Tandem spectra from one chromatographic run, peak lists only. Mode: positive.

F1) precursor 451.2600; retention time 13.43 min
109.101: 73
123.117: 100
198.901: 43
277.078: 45
421.971: 69

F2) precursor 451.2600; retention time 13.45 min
257.128: 9
358.208: 7
363.333: 10
373.267: 8
377.349: 10
390.705: 11
391.430: 25
393.272: 14
405.445: 12
415.322: 22
419.295: 15
432.247: 8
433.349: 100
434.258: 14

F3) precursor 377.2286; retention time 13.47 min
111.049: 9
195.245: 12
261.171: 19
271.307: 23
279.111: 13
280.973: 10
289.255: 10
317.074: 18
319.252: 30
321.369: 22
335.260: 20
341.369: 15
359.290: 100
360.384: 13

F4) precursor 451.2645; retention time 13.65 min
151.031: 12
263.171: 9
265.166: 9
363.236: 15
365.847: 14
377.197: 11
391.181: 18
393.353: 10
405.259: 14
415.189: 13
419.197: 21
432.345: 13
433.205: 100
434.227: 9

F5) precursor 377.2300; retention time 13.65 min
123.081: 7
216.951: 8
217.054: 7
219.745: 5
235.064: 21
235.269: 6
246.989: 5
261.043: 100
279.054: 57
290.820: 5
291.918: 5
317.370: 6
355.719: 5
374.283: 5

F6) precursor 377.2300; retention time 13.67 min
195.090: 14
229.254: 10
261.067: 10
265.335: 13
285.230: 9
303.167: 7
317.085: 17
319.268: 10
335.142: 11
341.246: 10
345.369: 9
349.116: 8
359.233: 100
360.234: 17

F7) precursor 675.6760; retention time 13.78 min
125.000: 4
184.074: 100
185.077: 29
186.078: 12

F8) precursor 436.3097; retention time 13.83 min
98.975: 4
376.289: 100
394.299: 15
436.310: 83

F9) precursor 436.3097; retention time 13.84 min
376.282: 100
377.294: 14
418.337: 6

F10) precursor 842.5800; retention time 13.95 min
277.750: 20
368.185: 17
505.008: 29
593.357: 28
696.302: 40
728.489: 19
735.428: 30
754.453: 21
757.665: 28
783.379: 18
808.525: 35
823.898: 29
824.518: 100
833.255: 28

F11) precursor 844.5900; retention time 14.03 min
264.308: 28
682.485: 25
717.208: 34
759.948: 62
784.505: 100
785.532: 77
786.452: 40
788.450: 52
794.685: 24
808.508: 28
812.536: 38
825.887: 32
826.632: 72
827.662: 50

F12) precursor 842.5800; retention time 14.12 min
229.227: 18
536.591: 22
734.623: 24
754.196: 24
756.602: 39
757.542: 48
760.875: 24
771.104: 28
782.599: 40
784.553: 21
807.484: 31
812.216: 18
824.638: 100
825.586: 48

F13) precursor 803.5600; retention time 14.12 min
184.073: 100
185.077: 11
209.136: 4
211.093: 6
219.174: 41
220.178: 27
221.182: 8
271.117: 5
504.686: 4
526.824: 4
695.118: 4
698.882: 4
749.368: 4
758.890: 4

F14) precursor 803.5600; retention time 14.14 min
203.028: 5
204.023: 5
219.059: 100
220.041: 52
220.995: 22
505.000: 3
715.264: 4
729.462: 5
730.415: 6
771.495: 4
784.262: 5
785.651: 21
786.385: 26

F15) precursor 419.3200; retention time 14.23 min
123.042: 11
123.117: 3
137.057: 8
149.023: 100
153.055: 4
197.079: 11
211.094: 6
271.114: 8
345.152: 6

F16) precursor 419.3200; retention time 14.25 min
85.110: 17
123.024: 3
127.024: 48
148.962: 69
197.065: 4
271.180: 3
275.093: 100
293.144: 38
345.291: 7
359.203: 4
361.232: 4
363.290: 7
401.246: 18
402.273: 7

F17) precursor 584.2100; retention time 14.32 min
133.087: 4
237.079: 100
238.080: 32
239.076: 54
311.097: 5
313.095: 5

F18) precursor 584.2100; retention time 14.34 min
237.049: 22
238.014: 7
238.994: 15
371.173: 14
373.088: 6
533.158: 3
535.011: 100
566.345: 8
567.429: 16

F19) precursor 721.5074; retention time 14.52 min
123.042: 9
146.982: 9
184.073: 59
188.829: 6
195.099: 8
255.121: 9
310.256: 6
321.767: 6
404.799: 6
538.460: 100
539.436: 6
571.559: 7
601.024: 7
662.452: 28

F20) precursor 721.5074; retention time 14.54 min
184.011: 9
515.345: 5
538.436: 14
542.307: 5
627.486: 6
629.442: 5
633.211: 9
636.427: 9
647.380: 4
661.267: 15
662.428: 100
663.435: 9
703.488: 27
704.523: 7

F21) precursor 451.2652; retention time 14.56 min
193.111: 7
309.245: 6
363.232: 8
387.263: 7
391.226: 13
392.401: 6
393.335: 14
410.297: 7
419.327: 11
432.499: 17
433.336: 100
434.269: 10
442.156: 7
443.291: 6

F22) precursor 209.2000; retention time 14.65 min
100.114: 10
138.950: 16
148.966: 34
150.885: 5
153.128: 6
166.937: 32
173.065: 6
177.169: 8
181.023: 6
182.083: 26
191.067: 100

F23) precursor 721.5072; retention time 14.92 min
103.035: 4
123.041: 6
148.126: 5
184.073: 100
185.077: 21
186.080: 6
197.077: 6
224.224: 5
275.959: 4
439.983: 4
522.952: 4
538.460: 31
662.455: 9
702.693: 5

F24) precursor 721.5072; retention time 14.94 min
184.042: 55
515.241: 20
533.342: 14
575.368: 13
591.449: 18
633.334: 13
635.765: 11
658.994: 12
661.274: 20
662.369: 100
663.583: 20
702.528: 15
703.479: 83
704.483: 38

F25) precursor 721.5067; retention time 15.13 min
123.041: 18
137.058: 18
153.099: 10
184.073: 100
190.139: 10
197.079: 14
235.132: 8
271.957: 12
285.331: 13
312.300: 10
320.109: 11
418.768: 9
538.455: 41
603.845: 10

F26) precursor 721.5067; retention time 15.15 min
161.901: 14
591.395: 24
633.344: 25
636.350: 26
639.319: 13
661.579: 40
662.497: 89
663.521: 28
675.465: 18
685.853: 15
691.603: 17
702.806: 55
703.556: 100
704.512: 34

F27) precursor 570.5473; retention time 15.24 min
122.996: 8
135.072: 14
137.086: 8
151.130: 7
225.131: 52
254.254: 22
271.332: 10
272.281: 100
328.340: 20
371.261: 33
496.459: 14
512.347: 11
552.361: 9
553.400: 33

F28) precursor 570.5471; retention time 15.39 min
123.043: 5
135.077: 9
137.095: 5
149.018: 6
207.139: 5
225.132: 44
254.253: 19
271.262: 9
272.264: 100
328.309: 13
371.206: 7
496.544: 15
552.392: 4
553.479: 7

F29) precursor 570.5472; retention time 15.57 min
123.088: 6
134.975: 11
137.004: 6
148.980: 6
207.154: 6
225.143: 51
254.261: 25
271.299: 8
272.292: 100
328.326: 14
371.219: 6
496.517: 15
514.312: 15
553.375: 7

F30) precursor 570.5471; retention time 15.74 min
123.074: 4
135.003: 10
137.008: 4
149.037: 6
151.111: 4
172.123: 4
207.098: 6
225.080: 48
254.201: 24
271.247: 8
272.192: 100
328.236: 15
496.430: 13
514.463: 5

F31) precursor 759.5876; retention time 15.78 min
184.068: 70
282.108: 19
492.286: 22
502.169: 29
607.813: 19
619.046: 53
671.423: 19
699.447: 36
700.383: 26
701.387: 50
729.947: 39
740.675: 24
741.587: 100
742.671: 21

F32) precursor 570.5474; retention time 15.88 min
121.134: 5
123.102: 4
135.040: 11
137.055: 5
149.067: 6
163.031: 4
172.206: 4
207.263: 4
225.158: 46
271.306: 8
272.278: 100
273.026: 3
328.344: 13
496.517: 15

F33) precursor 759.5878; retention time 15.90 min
125.001: 5
184.073: 100
185.078: 14
416.177: 4
444.221: 7
474.467: 10
475.471: 5
492.475: 5
502.330: 14
524.313: 20
621.494: 4
654.419: 11
686.242: 5
759.587: 4

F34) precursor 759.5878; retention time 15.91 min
184.060: 52
492.527: 29
502.544: 42
524.361: 29
608.664: 31
618.777: 100
619.605: 49
699.451: 27
700.338: 58
701.396: 83
729.563: 79
730.447: 23
741.663: 87
742.570: 26

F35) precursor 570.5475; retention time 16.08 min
120.924: 7
135.005: 11
137.152: 6
149.160: 7
225.148: 45
272.226: 100
273.318: 7
328.254: 16
371.255: 27
496.448: 17
512.349: 9
535.471: 6
552.460: 14
553.343: 38

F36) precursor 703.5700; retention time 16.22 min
184.013: 100
185.005: 30
185.983: 9
684.642: 7
685.559: 12

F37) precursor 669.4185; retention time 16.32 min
413.184: 7
544.451: 19
545.509: 12
581.274: 9
588.921: 8
593.364: 10
611.269: 100
613.222: 9
637.497: 8
650.779: 11
651.427: 45
652.426: 16
660.501: 16
669.413: 92

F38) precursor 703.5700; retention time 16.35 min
184.003: 100
184.997: 27
185.985: 9
684.447: 6
685.473: 11

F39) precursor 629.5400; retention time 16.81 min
203.040: 4
269.108: 5
270.136: 6
341.240: 77
342.213: 100
343.178: 24

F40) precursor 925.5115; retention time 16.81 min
280.974: 34
298.984: 15
341.306: 46
343.195: 100
361.274: 8
399.222: 18
459.219: 17
477.230: 9
479.188: 14
567.204: 7
639.283: 8
659.252: 8
781.469: 11
925.513: 38

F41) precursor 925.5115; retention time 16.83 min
341.232: 25
343.129: 100
399.151: 23
459.148: 11
479.128: 45
547.195: 10
567.134: 37
585.147: 39
621.220: 29
641.188: 22
665.485: 12
683.385: 26
781.376: 21
907.442: 19

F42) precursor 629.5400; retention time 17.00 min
203.156: 3
269.171: 6
270.175: 6
341.263: 73
342.262: 100
343.257: 40
611.435: 4

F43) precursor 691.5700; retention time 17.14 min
184.074: 100
185.077: 29
186.078: 11

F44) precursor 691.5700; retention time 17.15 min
184.012: 100
184.997: 28
186.088: 12
672.580: 4
673.555: 12

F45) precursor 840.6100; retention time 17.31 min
184.066: 4
743.456: 3
780.543: 10
781.419: 26
782.558: 30
789.122: 4
802.444: 100
803.432: 29
822.584: 4

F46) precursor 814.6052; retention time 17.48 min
104.107: 10
125.000: 9
184.074: 68
443.256: 10
458.234: 12
502.330: 100
503.333: 34
504.344: 35
505.347: 11
524.313: 43
525.316: 20
526.325: 10
599.506: 9
814.596: 16

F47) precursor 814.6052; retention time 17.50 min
502.272: 28
503.280: 8
504.289: 11
505.362: 4
524.349: 6
629.492: 18
662.638: 4
672.596: 18
673.596: 39
674.370: 8
754.524: 6
755.504: 11
756.505: 100
796.592: 6

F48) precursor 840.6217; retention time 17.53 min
502.290: 7
655.582: 3
657.500: 5
780.697: 12
781.549: 26
782.567: 100
822.753: 5

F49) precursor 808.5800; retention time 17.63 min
183.963: 100
184.941: 17
747.423: 3
748.491: 17
749.431: 5

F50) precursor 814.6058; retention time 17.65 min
184.003: 18
502.311: 22
503.329: 10
504.421: 5
628.614: 4
629.616: 29
673.111: 29
674.071: 22
674.870: 6
754.436: 4
755.578: 13
756.535: 100
779.615: 5
796.756: 13

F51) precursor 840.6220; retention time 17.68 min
500.333: 10
502.299: 11
655.563: 13
657.673: 13
778.749: 12
781.308: 100
782.541: 94
788.467: 11
804.597: 12
805.772: 11
808.516: 15
820.590: 10
822.345: 22
840.629: 43

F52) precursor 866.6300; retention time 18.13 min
806.587: 5
807.583: 12
808.569: 100
828.469: 80
829.461: 26
848.580: 13

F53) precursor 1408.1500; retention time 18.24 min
685.515: 3
686.519: 4
702.999: 6
703.686: 100
704.538: 98
705.482: 22
717.494: 4
718.539: 4
886.605: 55
887.565: 76
888.524: 20

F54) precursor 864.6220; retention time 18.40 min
732.515: 9
733.540: 53
804.599: 11
806.426: 100
846.651: 8

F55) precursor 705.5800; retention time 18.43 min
184.073: 100
185.077: 27
186.078: 12

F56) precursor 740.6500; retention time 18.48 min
184.036: 100
185.052: 25
186.032: 9
480.521: 3
520.571: 4
555.634: 4
599.505: 3
710.738: 51
711.538: 6
721.698: 4
722.650: 14

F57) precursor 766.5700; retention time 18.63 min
183.959: 100
623.462: 8
624.447: 41
625.414: 63

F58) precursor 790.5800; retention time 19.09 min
184.019: 100
478.320: 19
502.303: 27
503.366: 7
504.330: 15
550.329: 14
575.549: 3
601.599: 4
605.571: 3
649.540: 55
650.394: 11
651.004: 5
661.661: 5
662.600: 36

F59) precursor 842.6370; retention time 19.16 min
146.982: 18
149.080: 3
184.074: 100
468.911: 3
637.522: 13
659.503: 58
783.494: 7
789.470: 3

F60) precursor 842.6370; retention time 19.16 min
184.091: 7
659.409: 16
783.334: 100
784.469: 93

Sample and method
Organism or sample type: Homo sapiens
Acquired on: LTQ Velos ETD
Sample: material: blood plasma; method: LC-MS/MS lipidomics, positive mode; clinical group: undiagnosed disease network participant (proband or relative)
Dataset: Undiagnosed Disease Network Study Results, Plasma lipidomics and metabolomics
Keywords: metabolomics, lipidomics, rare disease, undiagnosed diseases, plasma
